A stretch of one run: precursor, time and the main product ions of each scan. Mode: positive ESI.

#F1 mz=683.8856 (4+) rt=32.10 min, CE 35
511.9299 180, 544.3312 254, 576.6758 369,
609.0449 297, 641.2981 261, 655.3817 175,
724.9467 235, 757.3506 138, 789.7431 161,
822.1669 191, 864.3127 170, 873.5075 999,
1987.1949 150, 1996.0575 393

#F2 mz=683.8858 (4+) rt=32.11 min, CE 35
544.2787 222, 576.6260 241, 592.6361 307,
609.3501 259, 641.4235 282, 655.6357 245,
673.7944 140, 725.6170 199, 757.6514 263,
790.0154 220, 815.8497 177, 873.7847 999,
1979.4884 174, 1984.1625 455

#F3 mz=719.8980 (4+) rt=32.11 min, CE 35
592.3908 292, 624.8099 345, 628.7208 172,
657.0831 258, 689.4424 228, 691.5800 373,
773.1649 470, 805.5565 254, 837.7025 168,
838.3538 145, 870.0870 142, 887.8218 117,
921.6841 999, 1981.9838 138

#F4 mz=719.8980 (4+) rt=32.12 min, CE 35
559.8448 115, 592.3226 238, 624.6432 400,
628.3874 167, 656.9666 279, 689.2441 196,
772.9607 474, 805.4192 293, 837.8209 281,
870.1900 153, 887.8669 169, 921.4556 999,
936.3748 136, 984.8063 131

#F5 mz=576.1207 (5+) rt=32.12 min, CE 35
444.3013 511, 468.6458 850, 492.8456 999,
495.1426 390, 517.0961 573, 559.8524 410,
592.1779 555, 624.7229 699, 628.6463 385,
657.0433 669, 691.5961 696, 773.1472 911,
1802.3981 341, 1940.0583 671

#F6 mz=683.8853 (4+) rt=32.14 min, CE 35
512.0151 151, 544.1947 276, 576.7421 312,
592.3912 203, 609.0703 380, 641.3238 196,
655.3754 198, 725.1002 287, 757.5955 156,
789.8630 205, 822.1559 169, 864.2994 151,
873.5331 999, 1976.9242 157

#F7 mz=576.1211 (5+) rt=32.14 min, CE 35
444.4055 433, 468.5983 743, 492.9804 999,
503.1234 411, 527.5191 387, 592.3298 378,
628.6028 381, 657.0847 452, 691.5573 829,
773.1266 636, 1957.1501 474, 1971.6390 386,
1977.2848 473, 1994.7185 533

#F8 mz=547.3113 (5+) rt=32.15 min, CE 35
446.8626 278, 447.6507 260, 479.6206 773,
481.0221 271, 512.0161 999, 576.6331 264,
592.4684 447, 608.9909 275, 621.4991 279,
640.8508 258, 655.5062 562, 725.1172 414,
1956.3621 546, 1992.1149 299

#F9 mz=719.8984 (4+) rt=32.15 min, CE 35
559.9517 115, 592.1938 128, 624.5894 209,
628.5922 139, 657.0041 150, 689.3320 198,
691.4396 249, 773.3145 522, 805.4720 213,
837.9877 210, 870.3604 176, 887.8960 125,
921.6111 999, 922.4150 152

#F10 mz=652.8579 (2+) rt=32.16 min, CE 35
407.2994 167, 546.8813 136, 547.6213 147,
550.3861 999, 551.4333 197, 568.9948 293,
595.5964 290, 617.6371 201, 755.3840 917,
756.5443 481, 898.6879 200, 899.6853 157,
995.5420 197, 1136.7219 400

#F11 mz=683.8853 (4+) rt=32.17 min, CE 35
512.0048 226, 544.5034 464, 576.7939 523,
592.4641 325, 608.9953 519, 641.3492 362,
655.5461 330, 725.0623 618, 789.8966 280,
815.8784 237, 822.1930 293, 864.4285 252,
873.3705 999, 873.9905 726

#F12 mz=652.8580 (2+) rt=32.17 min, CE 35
547.2075 167, 550.3896 871, 551.3996 208,
569.1191 300, 595.5767 273, 617.6198 145,
755.5139 999, 756.5619 338, 757.6180 106,
898.6253 251, 899.5925 114, 995.5728 158,
1136.7078 271, 1137.6794 192

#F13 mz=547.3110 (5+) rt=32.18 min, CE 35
432.6760 334, 447.2025 291, 456.8883 523,
479.5021 742, 481.2263 340, 511.9562 999,
576.7574 267, 592.3627 294, 609.0641 267,
655.4254 722, 725.2081 448, 1898.1664 871,
1987.1403 884, 1990.8400 334

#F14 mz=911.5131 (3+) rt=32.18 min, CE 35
561.4337 180, 757.2922 161, 789.8602 532,
822.2174 585, 854.7933 153, 867.3714 220,
873.6077 999, 1086.6940 487, 1087.3606 776,
1135.2074 349, 1135.8832 729, 1184.0505 520,
1233.0435 151, 1985.0637 387

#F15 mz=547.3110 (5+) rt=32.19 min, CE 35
408.3313 176, 432.7160 215, 456.8693 296,
479.4555 656, 480.9437 269, 511.9179 999,
576.5884 251, 592.4305 323, 621.6801 160,
640.8098 205, 655.3651 805, 715.4524 180,
725.1053 560, 1991.2004 197

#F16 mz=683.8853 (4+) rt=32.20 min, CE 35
544.1616 320, 576.7480 259, 592.5853 237,
609.1006 359, 616.8362 151, 641.4618 266,
655.4182 207, 725.1052 287, 757.6188 146,
789.8107 223, 815.8643 146, 822.1384 160,
873.6546 999, 1993.0204 288

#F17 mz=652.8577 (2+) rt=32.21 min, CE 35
407.3357 117, 547.1531 213, 550.3786 842,
551.4182 205, 569.1347 265, 595.4471 178,
596.1510 118, 617.6207 217, 755.4738 999,
756.5048 387, 898.5705 235, 995.6420 149,
1136.7570 299, 1137.7952 147

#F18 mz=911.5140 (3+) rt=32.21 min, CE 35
757.5214 169, 789.4465 170, 790.1445 331,
822.2309 485, 854.8199 163, 867.5842 168,
873.5617 999, 1086.7201 434, 1087.3921 465,
1135.5411 831, 1136.4707 138, 1184.1351 430,
1184.8350 134, 1972.5715 441

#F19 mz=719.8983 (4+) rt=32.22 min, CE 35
592.0646 179, 624.6435 163, 628.5806 227,
652.8987 126, 657.0822 293, 689.4634 131,
691.4192 205, 772.9788 414, 805.4697 286,
837.9675 425, 870.1588 324, 921.5372 999,
936.4052 168, 1949.9451 287

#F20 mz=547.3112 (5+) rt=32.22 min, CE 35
432.5952 259, 447.2660 191, 456.7827 429,
479.5019 739, 480.9902 202, 505.3595 261,
511.9109 999, 592.3055 351, 608.8712 241,
655.3317 494, 724.9263 433, 767.2354 220,
1968.2826 229, 1978.5643 172

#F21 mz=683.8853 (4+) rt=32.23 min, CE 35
511.8108 113, 544.3411 209, 576.5965 233,
592.5781 168, 609.0767 345, 641.4771 205,
655.4367 228, 725.1254 268, 757.4493 135,
789.9496 179, 815.5916 89, 822.3307 128,
864.5460 210, 873.6411 999

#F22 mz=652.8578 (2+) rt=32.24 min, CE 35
310.2521 87, 407.3149 100, 547.0505 201,
550.3886 795, 551.4698 170, 569.0220 292,
595.5632 310, 617.5865 206, 755.4373 999,
756.5482 248, 898.6364 288, 995.5451 159,
1136.7407 380, 1137.7902 136

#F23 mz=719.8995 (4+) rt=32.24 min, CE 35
592.3929 238, 624.5696 332, 652.7838 132,
657.0409 286, 689.3466 184, 691.4487 291,
773.0821 541, 805.3702 210, 837.7983 219,
870.2944 175, 921.5894 999, 936.3030 148,
1892.6493 241, 1940.4408 146

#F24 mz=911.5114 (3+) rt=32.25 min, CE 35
561.4281 128, 789.8922 371, 822.2114 473,
867.6208 165, 873.6841 999, 1087.0193 766,
1087.8853 316, 1135.4922 568, 1136.5361 258,
1184.1155 492, 1184.9012 189, 1309.3959 107,
1945.9069 127, 1978.2057 264

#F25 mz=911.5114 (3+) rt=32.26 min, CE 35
561.3586 160, 757.3149 172, 789.6795 418,
822.0972 408, 854.5529 177, 867.4584 251,
873.4010 988, 1086.8984 999, 1135.4409 911,
1183.7200 256, 1184.3278 339, 1232.5111 110,
1904.1322 127, 1934.4926 158

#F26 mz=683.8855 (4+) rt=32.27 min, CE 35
511.9423 127, 544.3604 178, 576.6279 178,
592.4588 135, 608.9131 420, 641.2934 256,
655.2987 143, 725.0069 352, 757.3127 150,
789.7048 191, 822.0093 188, 864.2177 225,
873.4267 999, 909.5471 118

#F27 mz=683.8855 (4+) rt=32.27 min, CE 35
512.0905 120, 544.4165 234, 576.7357 249,
592.5850 180, 609.0440 256, 641.5945 192,
655.4482 269, 725.2064 323, 789.9691 215,
815.7610 119, 822.6512 116, 864.2744 104,
873.7004 999, 1985.1508 127

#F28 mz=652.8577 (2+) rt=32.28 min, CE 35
407.3086 83, 547.0909 166, 550.4279 747,
551.5107 124, 568.8954 162, 569.4992 98,
595.6165 224, 617.5216 165, 755.4742 999,
756.4581 317, 898.5874 181, 995.5959 157,
1136.7240 299, 1137.7932 170

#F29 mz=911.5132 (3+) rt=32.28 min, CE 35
561.3853 190, 789.8399 390, 822.1675 547,
854.5456 163, 867.5629 276, 873.7010 999,
1087.0015 998, 1087.8478 338, 1135.4833 779,
1136.3988 394, 1184.1074 488, 1184.8154 256,
1310.3696 150, 1969.0961 174

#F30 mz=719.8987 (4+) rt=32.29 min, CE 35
604.2767 210, 624.6077 307, 628.7018 347,
657.0086 423, 689.5665 177, 691.2493 209,
773.0621 310, 805.6174 195, 837.8204 277,
870.3186 317, 887.9536 246, 921.6624 999,
1920.2838 240, 1967.5818 335

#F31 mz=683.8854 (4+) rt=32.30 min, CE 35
512.0323 145, 544.2193 203, 576.6682 289,
609.0129 228, 641.2287 254, 655.3338 159,
725.0320 356, 757.4140 185, 789.7423 225,
822.1569 150, 864.2571 164, 873.4415 999,
1941.7206 108, 1987.2390 113

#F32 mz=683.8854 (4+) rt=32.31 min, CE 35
544.6172 273, 576.7097 451, 609.0458 404,
641.6623 199, 655.3569 211, 724.7892 195,
725.5147 282, 789.8545 226, 822.1029 201,
873.6212 999, 874.5215 204, 1943.8640 445,
1969.5792 370, 1985.9122 181

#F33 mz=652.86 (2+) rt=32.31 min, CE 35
407.3049 110, 547.1187 195, 550.3912 823,
551.4869 130, 569.1046 197, 595.6631 242,
617.6417 236, 755.4673 999, 756.4667 268,
898.5392 236, 899.5425 91, 995.5855 168,
1136.7053 344, 1137.7510 132

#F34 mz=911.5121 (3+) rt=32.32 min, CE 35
789.6889 263, 790.3314 189, 822.2914 529,
855.0817 124, 867.5630 149, 873.7085 999,
1086.6483 327, 1087.3715 734, 1135.5157 656,
1136.1609 303, 1184.0532 427, 1184.7795 125,
1310.0222 177, 1930.7615 141

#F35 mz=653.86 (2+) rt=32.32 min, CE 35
547.1495 250, 550.3951 956, 551.4209 345,
569.1482 269, 595.6575 302, 617.7307 201,
755.4691 999, 756.4663 490, 898.6064 189,
899.6588 162, 995.5676 150, 996.5945 127,
1136.7173 281, 1137.7640 170

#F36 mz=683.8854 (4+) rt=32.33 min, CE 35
511.9292 225, 543.8741 234, 576.6021 312,
592.5085 183, 608.9176 410, 616.7282 131,
641.2064 276, 655.2456 227, 725.0073 343,
757.4348 269, 789.7299 207, 815.6601 149,
822.0058 188, 873.4365 999

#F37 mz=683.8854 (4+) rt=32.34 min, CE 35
512.0261 141, 544.1747 371, 576.7969 481,
592.6583 272, 609.1531 364, 641.2967 258,
725.1107 330, 757.2914 166, 789.9108 238,
816.2608 133, 822.1334 200, 873.4854 999,
874.3865 270, 1984.0198 268

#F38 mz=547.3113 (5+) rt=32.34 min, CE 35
432.6384 202, 447.2905 263, 456.9953 467,
479.6122 999, 481.3646 265, 505.5147 214,
511.9971 915, 576.7143 434, 616.6558 248,
621.6210 451, 641.1353 231, 655.3708 483,
724.8781 366, 725.5350 165

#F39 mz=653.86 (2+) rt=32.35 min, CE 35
547.6312 283, 550.3871 662, 551.3900 469,
552.3696 152, 569.5172 208, 595.8914 265,
617.9810 214, 755.4695 569, 756.4894 999,
757.4716 225, 899.7189 291, 996.7592 218,
1137.6410 389, 1138.7921 187

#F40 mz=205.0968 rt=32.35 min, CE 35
188.0117 999

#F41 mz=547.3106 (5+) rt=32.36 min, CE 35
432.6882 245, 447.2399 332, 456.9058 412,
479.6514 777, 512.0743 919, 576.7924 342,
592.5452 224, 641.3629 215, 655.5744 393,
725.0619 489, 1954.5197 254, 1966.6897 228,
1969.0746 360, 1997.0785 999

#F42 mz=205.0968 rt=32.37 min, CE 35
188.0920 999

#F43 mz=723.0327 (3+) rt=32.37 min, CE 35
665.8686 268, 679.0386 203, 684.8654 879,
685.5733 131, 821.7328 464, 934.3343 587,
998.3098 999, 1026.7861 368, 1912.2805 89,
1981.9812 158, 1983.7532 237, 1984.8645 147,
1988.3762 133, 1994.2297 77

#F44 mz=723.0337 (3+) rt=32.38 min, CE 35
665.7197 193, 684.8550 999, 791.6212 88,
821.5756 574, 934.2343 656, 998.1081 575,
998.7310 286, 1026.7664 278, 1844.4144 104,
1851.3123 110, 1959.3119 109, 1961.7201 88,
1965.3381 300, 1991.1215 100

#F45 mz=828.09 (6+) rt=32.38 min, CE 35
745.5378 516, 764.8600 349, 769.6735 618,
774.0623 514, 804.6802 278, 807.5757 431,
810.7094 999, 869.9683 234, 919.1724 627,
935.7558 518, 936.6763 375, 972.5919 446,
993.6245 776, 1087.2262 253

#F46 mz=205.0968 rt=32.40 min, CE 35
188.0359 999

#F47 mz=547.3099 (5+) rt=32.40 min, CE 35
446.7574 104, 456.9812 170, 479.5608 312,
511.9980 405, 576.4846 102, 592.4239 100,
655.1678 116, 725.0568 163, 1901.8866 98,
1950.2333 140, 1955.9246 152, 1985.4496 317,
1987.3466 163, 1991.5511 999

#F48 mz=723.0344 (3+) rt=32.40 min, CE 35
526.4100 54, 617.3320 44, 623.2048 142,
665.8988 213, 679.6171 54, 684.9013 942,
685.7116 98, 821.6198 525, 934.2322 654,
998.3198 999, 1026.8571 437, 1947.2030 114,
1967.1996 196, 1998.0692 105

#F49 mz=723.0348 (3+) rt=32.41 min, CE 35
623.0435 85, 659.8642 63, 665.6824 170,
684.7922 999, 685.9268 68, 757.0989 45,
821.5285 431, 934.1524 383, 998.1689 626,
1026.6774 245, 1822.0931 103, 1955.1281 36,
1966.9303 41, 1972.6825 43

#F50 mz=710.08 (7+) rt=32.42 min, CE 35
655.9747 366, 656.7147 114, 658.2042 271,
661.6312 611, 662.6644 120, 692.2446 119,
807.4689 151, 808.2267 206, 810.7189 999,
821.8724 121, 831.2375 483, 832.1452 120,
1996.4778 193, 1998.1447 511

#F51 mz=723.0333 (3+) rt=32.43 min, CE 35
623.1317 75, 665.9230 223, 678.9025 93,
684.9415 999, 821.6307 478, 934.2599 468,
989.2344 71, 998.3594 914, 999.2498 65,
1026.8713 254, 1791.8075 63, 1901.6248 210,
1902.9882 281, 1986.1996 121

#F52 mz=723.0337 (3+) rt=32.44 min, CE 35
623.2009 75, 659.8028 62, 665.8776 382,
678.9991 101, 684.8218 999, 708.3804 61,
821.5822 459, 934.0073 563, 934.7027 95,
998.1082 690, 998.7758 132, 1026.6451 321,
1933.2706 72, 1991.0320 171

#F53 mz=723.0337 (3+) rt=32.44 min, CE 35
623.1371 109, 665.7977 177, 666.4762 147,
684.8975 999, 685.5042 190, 821.7289 432,
934.3714 410, 935.1102 124, 998.3817 711,
999.2518 176, 1026.4352 109, 1027.1664 324,
1990.2682 283, 1999.6262 136

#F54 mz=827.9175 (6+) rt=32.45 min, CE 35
745.6247 172, 769.7260 253, 774.4476 282,
808.0808 184, 810.8338 506, 812.6577 134,
887.9348 118, 919.3533 157, 935.9024 317,
951.0130 116, 972.5536 213, 993.4147 214,
1902.5123 124, 1988.3898 999

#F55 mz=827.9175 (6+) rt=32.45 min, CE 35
769.5335 342, 774.4178 283, 807.8223 235,
810.7266 307, 919.0498 296, 935.6777 303,
936.8925 261, 1026.6013 276, 1866.4801 999,
1878.0798 679, 1907.3817 350, 1924.9016 222,
1969.6375 219, 1991.2523 563

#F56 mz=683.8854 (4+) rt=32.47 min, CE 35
511.8949 240, 544.1765 413, 576.7714 488,
609.0950 495, 641.2311 372, 655.5038 355,
725.4247 369, 757.5341 312, 789.8405 348,
815.9466 257, 822.3130 318, 873.4802 999,
874.2459 757, 1999.2341 303

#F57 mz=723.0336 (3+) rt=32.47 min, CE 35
623.2297 82, 666.0186 218, 679.1489 74,
685.0374 999, 757.3107 40, 821.7285 432,
822.6127 55, 934.3477 423, 935.1020 49,
998.3713 684, 999.1401 113, 1026.8879 276,
1027.6393 50, 1993.6581 41

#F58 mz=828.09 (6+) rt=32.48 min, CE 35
745.7326 603, 769.6041 889, 773.8736 861,
810.5398 700, 813.6965 601, 919.1849 708,
935.7236 694, 936.4255 616, 972.7383 773,
1884.6464 999, 1892.1998 846, 1942.4382 799,
1944.5009 585, 1994.2399 895

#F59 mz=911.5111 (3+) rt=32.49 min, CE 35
757.5278 174, 789.8298 425, 822.1442 407,
854.4556 217, 867.5624 198, 873.5368 999,
1071.0229 231, 1086.9349 986, 1135.5024 777,
1184.0820 624, 1232.6753 167, 1931.9989 539,
1949.0602 195, 1998.1868 187

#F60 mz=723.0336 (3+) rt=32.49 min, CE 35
623.6435 67, 659.9757 73, 666.0759 213,
685.1196 999, 821.7302 308, 822.5469 121,
934.2769 345, 935.0640 119, 935.7324 30,
998.3355 586, 999.2139 243, 1026.5338 99,
1027.3003 185, 1999.2830 37

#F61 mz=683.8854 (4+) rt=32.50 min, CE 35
511.9491 135, 544.3438 246, 576.6617 252,
609.0131 286, 641.2651 157, 655.3699 290,
725.0618 408, 757.5007 207, 789.9395 249,
815.7822 181, 822.0532 145, 864.3401 139,
873.5543 999, 1860.8737 143

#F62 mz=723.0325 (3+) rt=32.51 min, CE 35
623.0434 84, 660.0146 51, 665.9783 226,
679.2852 54, 685.0273 999, 711.8066 54,
821.7465 413, 822.4745 81, 934.0881 220,
934.8089 312, 998.1600 465, 998.8228 466,
1026.8821 293, 1968.1617 70

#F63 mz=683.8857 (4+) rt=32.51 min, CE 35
511.8889 136, 544.4568 230, 576.7642 318,
592.6897 166, 609.1722 310, 641.5076 289,
655.6274 296, 725.0607 155, 725.7100 140,
757.5651 187, 789.9312 214, 873.6838 999,
1980.1027 351, 1986.5338 130

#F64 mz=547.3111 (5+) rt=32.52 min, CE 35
408.3785 226, 432.6706 272, 447.2551 416,
456.8984 610, 479.5950 999, 481.2837 372,
505.5419 228, 511.9847 990, 576.6452 448,
592.1946 241, 601.0138 235, 641.4578 257,
655.4749 693, 725.1608 652

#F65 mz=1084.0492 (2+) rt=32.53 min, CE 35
550.4757 468, 938.4700 302, 997.9971 339,
998.6398 410, 1000.2979 855, 1026.7371 999,
1035.6414 472, 1132.7444 364, 1229.5708 447,
1423.7892 364, 1512.8580 870, 1617.7125 720,
1641.9384 863, 1974.5707 594

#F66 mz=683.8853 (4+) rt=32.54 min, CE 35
511.9732 107, 544.4077 175, 576.7587 274,
609.0086 277, 616.7481 99, 641.1865 165,
655.4379 186, 673.8588 102, 725.0596 301,
757.5449 168, 789.8644 206, 822.0501 131,
864.0938 98, 873.5530 999

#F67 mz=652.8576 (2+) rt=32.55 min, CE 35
407.3559 82, 547.0311 227, 550.3789 799,
551.3811 249, 569.0793 250, 595.6614 228,
617.6413 201, 755.4401 999, 756.4511 438,
898.5230 193, 899.5969 98, 995.6558 144,
1136.7687 293, 1137.6326 163

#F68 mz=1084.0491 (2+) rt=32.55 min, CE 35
550.3516 576, 998.5542 723, 1000.0583 784,
1000.7512 622, 1026.8639 827, 1049.0193 553,
1132.6837 481, 1512.8883 999, 1617.7831 777,
1618.7262 769, 1641.8668 757, 1642.9166 485,
1946.0990 510, 1974.2213 478

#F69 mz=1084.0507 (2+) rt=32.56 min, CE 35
550.3972 345, 934.1058 227, 998.1421 202,
1000.3289 668, 1132.5406 248, 1512.8029 389,
1617.5917 333, 1889.4982 639, 1962.7430 519,
1971.6049 860, 1980.4879 371, 1987.5148 999,
1988.3123 240, 1997.9833 469

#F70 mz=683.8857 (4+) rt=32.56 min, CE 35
544.4282 363, 576.7368 251, 577.3872 133,
592.5549 198, 609.0622 256, 641.3286 203,
655.6497 246, 725.2239 267, 757.5420 211,
790.0561 221, 815.9435 137, 822.4252 175,
873.8533 999, 1899.4774 190

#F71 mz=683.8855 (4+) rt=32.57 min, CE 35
511.9866 282, 544.1079 294, 576.6753 467,
592.4253 292, 608.9073 352, 655.3101 418,
725.0908 361, 757.6069 267, 789.7040 289,
815.7850 200, 822.2770 190, 864.3077 255,
873.1890 381, 873.7922 999

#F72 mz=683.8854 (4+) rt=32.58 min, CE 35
544.2867 429, 576.6898 448, 592.6534 220,
609.1152 482, 616.8099 212, 641.4717 471,
655.3596 353, 725.0978 516, 757.4799 361,
789.8781 200, 822.2889 346, 873.4211 999,
874.0305 602, 912.9567 223

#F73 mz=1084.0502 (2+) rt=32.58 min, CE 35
550.4073 477, 998.6577 350, 1000.3242 890,
1026.7446 888, 1048.9241 355, 1229.5481 332,
1423.6648 323, 1512.7880 645, 1513.8373 523,
1617.7480 587, 1618.6815 418, 1641.9022 587,
1642.9408 426, 1968.2560 999

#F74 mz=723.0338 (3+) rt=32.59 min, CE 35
623.4448 56, 665.9329 189, 666.5657 108,
679.1484 55, 685.0786 999, 821.4326 144,
822.1597 255, 934.3027 400, 935.2315 134,
998.3702 478, 999.2136 300, 1026.8721 259,
1941.7678 215, 1989.1843 150

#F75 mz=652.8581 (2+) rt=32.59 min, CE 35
407.4063 111, 547.1212 221, 550.4026 905,
551.4155 256, 568.8446 169, 569.5121 169,
595.7316 208, 617.6735 299, 755.4323 999,
756.4902 495, 898.5974 199, 995.5513 196,
1136.7312 281, 1137.6868 162

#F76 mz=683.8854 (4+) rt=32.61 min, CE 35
544.3207 158, 577.0192 163, 592.5688 244,
608.9740 333, 641.3273 317, 655.4777 309,
725.1938 369, 757.4205 130, 789.8288 192,
815.8001 139, 822.1890 162, 873.6630 999,
1929.5978 126, 1977.8910 134

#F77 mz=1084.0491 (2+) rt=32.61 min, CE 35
526.3272 254, 550.4286 365, 929.8182 294,
998.0803 443, 1000.0729 999, 1026.8013 770,
1035.6538 426, 1132.6221 250, 1229.7166 303,
1423.7306 304, 1512.8212 654, 1617.8313 988,
1641.8663 778, 1642.9376 272

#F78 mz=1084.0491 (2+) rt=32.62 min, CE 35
550.4008 408, 929.7485 231, 998.3324 603,
1000.3022 999, 1026.7590 892, 1035.6033 280,
1423.7095 252, 1512.7626 663, 1513.7660 493,
1617.7645 644, 1618.7275 381, 1641.9158 566,
1936.6892 270, 1994.1516 298

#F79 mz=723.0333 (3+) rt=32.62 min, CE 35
623.1326 113, 665.9443 242, 666.6034 101,
679.2057 59, 685.1281 999, 821.7204 406,
822.6422 87, 934.3403 380, 935.1907 144,
998.3876 669, 999.3289 198, 1026.8824 263,
1027.7974 81, 1995.3425 58

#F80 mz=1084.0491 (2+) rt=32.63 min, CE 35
550.4211 137, 930.0574 142, 998.8260 297,
1000.5088 351, 1027.0403 303, 1424.6693 123,
1512.7850 136, 1513.8834 232, 1617.5763 110,
1618.7875 358, 1643.0002 179, 1879.7288 246,
1918.7668 999, 1981.5363 108

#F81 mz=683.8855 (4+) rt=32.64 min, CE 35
511.8566 170, 544.1829 327, 576.5943 325,
592.4047 151, 609.1364 371, 641.2300 229,
655.4009 234, 725.0569 282, 757.5091 190,
789.8313 297, 815.8350 158, 822.1058 130,
873.5880 999, 1999.8466 448

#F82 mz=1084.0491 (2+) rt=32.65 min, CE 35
550.3253 505, 998.6831 589, 1000.4147 999,
1026.8893 836, 1027.6394 445, 1035.5640 302,
1424.8555 367, 1512.8011 434, 1513.9561 635,
1617.7137 485, 1618.7312 781, 1641.8549 366,
1642.8719 523, 1984.5968 441

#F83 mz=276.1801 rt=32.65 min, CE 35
84.9498 293, 102.8694 38, 114.9152 109,
133.1310 37, 144.0508 70, 144.9957 432,
155.9341 30, 194.0791 40, 199.2390 101,
201.9445 38, 203.2216 28, 217.0815 999,
258.1111 22, 259.1313 27

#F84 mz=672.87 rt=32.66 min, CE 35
310.2018 88, 407.4331 190, 504.4522 107,
518.6191 289, 550.3851 447, 551.5053 92,
567.0475 999, 575.9739 74, 588.9142 158,
601.3675 229, 615.4274 223, 616.0937 142,
620.0561 89, 637.7999 201

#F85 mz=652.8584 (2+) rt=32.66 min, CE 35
407.2763 153, 547.2078 134, 550.4265 842,
551.4771 180, 569.0754 232, 595.3659 183,
617.6033 204, 755.5057 999, 756.5737 278,
898.5969 250, 899.6115 121, 995.5284 91,
1136.7405 309, 1137.7573 133

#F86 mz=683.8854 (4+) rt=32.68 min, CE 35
511.9417 303, 544.2699 296, 576.5408 411,
592.5434 245, 608.9016 304, 641.3060 225,
655.2709 279, 724.9793 529, 757.4139 208,
789.8521 345, 822.0683 286, 864.3345 210,
873.4337 999, 1916.3165 482

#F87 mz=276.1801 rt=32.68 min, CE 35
84.9364 257, 96.9071 49, 103.0343 45,
115.0008 109, 132.8674 113, 143.8905 26,
144.9533 271, 199.0003 104, 204.1660 17,
217.1016 999, 259.1477 24

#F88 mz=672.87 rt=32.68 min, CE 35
310.1797 94, 407.3467 197, 470.0540 132,
504.3830 201, 518.5451 426, 550.4140 554,
551.4805 87, 567.0991 999, 589.1301 168,
601.4210 231, 615.7078 559, 619.9877 88,
637.5421 392, 660.3421 114

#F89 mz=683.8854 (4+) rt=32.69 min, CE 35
511.8423 184, 544.3566 197, 576.7434 219,
592.6202 138, 609.0849 308, 641.2258 308,
655.4150 230, 725.1741 372, 757.6015 162,
789.7252 149, 815.8157 119, 822.3766 113,
873.6137 999, 874.6983 114

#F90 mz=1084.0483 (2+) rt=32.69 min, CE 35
550.3975 497, 998.5793 522, 1000.4523 999,
1026.9578 884, 1035.5476 276, 1423.7275 352,
1512.8539 636, 1513.8987 548, 1617.8175 609,
1618.6951 630, 1641.9429 486, 1642.8990 616,
1855.7771 374, 1979.6241 746

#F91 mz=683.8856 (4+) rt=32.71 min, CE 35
544.0610 331, 576.6005 175, 608.8486 241,
641.3931 223, 655.4047 255, 724.9313 383,
789.6955 133, 815.6107 166, 822.1087 129,
864.0110 173, 873.5786 999, 1855.8904 472,
1939.9387 110, 1983.6067 118

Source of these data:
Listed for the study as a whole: food metagenome, blank sample
MS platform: LTQ-FT (Thermo Fisher Scientific)
Sample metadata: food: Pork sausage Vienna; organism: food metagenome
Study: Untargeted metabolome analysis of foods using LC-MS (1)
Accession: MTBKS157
